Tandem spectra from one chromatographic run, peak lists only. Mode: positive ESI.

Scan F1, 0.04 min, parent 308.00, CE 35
abundant [above 50% of base peak]	244.04 / 280.10
less abundant [10-50%]	202.05 / 265.93
low abundance [below 10%]	174.99 / 180.12 / 208.16 / 209.18 / 237.94 / 240.00 / 245.15

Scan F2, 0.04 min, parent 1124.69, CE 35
abundant [above 50% of base peak]	1065.59 / 1066.60
less abundant [10-50%]	1105.65 / 1106.62
low abundance [below 10%]	994.60 / 995.57 / 1037.67 / 1038.63 / 1096.72

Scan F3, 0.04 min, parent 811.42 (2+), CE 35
abundant [above 50% of base peak]	680.20 / 736.73
less abundant [10-50%]	666.15 / 680.93 / 722.91 / 737.45 / 788.33 / 1164.55 / 1165.55
low abundance [below 10%]	667.00 / 788.97 / 793.55 / 802.05 / 1065.49 / 1066.41 / 1166.62 / 1221.45 / 1222.55

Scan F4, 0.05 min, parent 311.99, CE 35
abundant [above 50% of base peak]	246.03 / 269.92 / 284.00
less abundant [10-50%]	203.93 / 247.10 / 248.06 / 283.14
low abundance [below 10%]	177.07 / 179.08 / 182.00 / 206.03 / 209.13 / 210.09 / 211.11 / 227.02 / 241.97 / 245.11 / 249.11

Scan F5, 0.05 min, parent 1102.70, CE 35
abundant [above 50% of base peak]	665.21 / 666.30
less abundant [10-50%]	485.24 / 486.14 / 647.29 / 648.29 / 892.44 / 1043.63 / 1044.52 / 1083.60 / 1084.53
low abundance [below 10%]	339.14 / 391.20 / 607.31 / 608.29 / 891.34 / 893.33 / 971.43

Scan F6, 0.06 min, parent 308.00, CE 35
abundant [above 50% of base peak]	244.09 / 265.99 / 280.01
less abundant [10-50%]	175.04 / 202.12 / 245.15
low abundance [below 10%]	180.17 / 208.11 / 209.18 / 238.06

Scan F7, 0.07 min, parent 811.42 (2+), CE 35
abundant [above 50% of base peak]	680.12 / 736.42 / 737.07
less abundant [10-50%]	665.78 / 666.57 / 681.04 / 722.70 / 728.03 / 788.16 / 789.02 / 793.55 / 1164.53 / 1165.55
low abundance [below 10%]	802.01 / 1065.53 / 1066.54 / 1221.49 / 1222.60

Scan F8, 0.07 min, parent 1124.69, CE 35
abundant [above 50% of base peak]	1065.63 / 1066.62
less abundant [10-50%]	1105.67 / 1106.66
low abundance [below 10%]	863.54 / 994.64 / 995.67 / 1037.64 / 1038.66 / 1095.65 / 1096.66

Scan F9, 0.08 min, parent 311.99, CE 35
abundant [above 50% of base peak]	246.08 / 270.02 / 284.02
less abundant [10-50%]	204.02 / 247.07 / 248.02 / 283.24
low abundance [below 10%]	177.07 / 179.08 / 206.06 / 208.08 / 209.14 / 210.13 / 211.11 / 227.03 / 245.21 / 249.12 / 269.22

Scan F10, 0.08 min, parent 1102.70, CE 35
abundant [above 50% of base peak]	665.26 / 666.22
less abundant [10-50%]	485.29 / 486.27 / 607.15 / 647.24 / 648.22 / 892.35 / 1043.42 / 1044.35 / 1083.50 / 1084.51
low abundance [below 10%]	391.25 / 504.30 / 608.16 / 891.31 / 893.26 / 1074.51

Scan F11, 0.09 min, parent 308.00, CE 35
abundant [above 50% of base peak]	244.06 / 265.89 / 280.05
less abundant [10-50%]	202.02 / 209.04 / 245.11
low abundance [below 10%]	175.04 / 180.07 / 208.11 / 216.10 / 222.95

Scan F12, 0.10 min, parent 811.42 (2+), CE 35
abundant [above 50% of base peak]	736.62
less abundant [10-50%]	666.07 / 680.06 / 722.67 / 737.46 / 788.59 / 1164.55
low abundance [below 10%]	680.93 / 727.71 / 787.92 / 793.67 / 801.98 / 994.44 / 1065.52 / 1066.52 / 1165.58 / 1221.56 / 1222.57
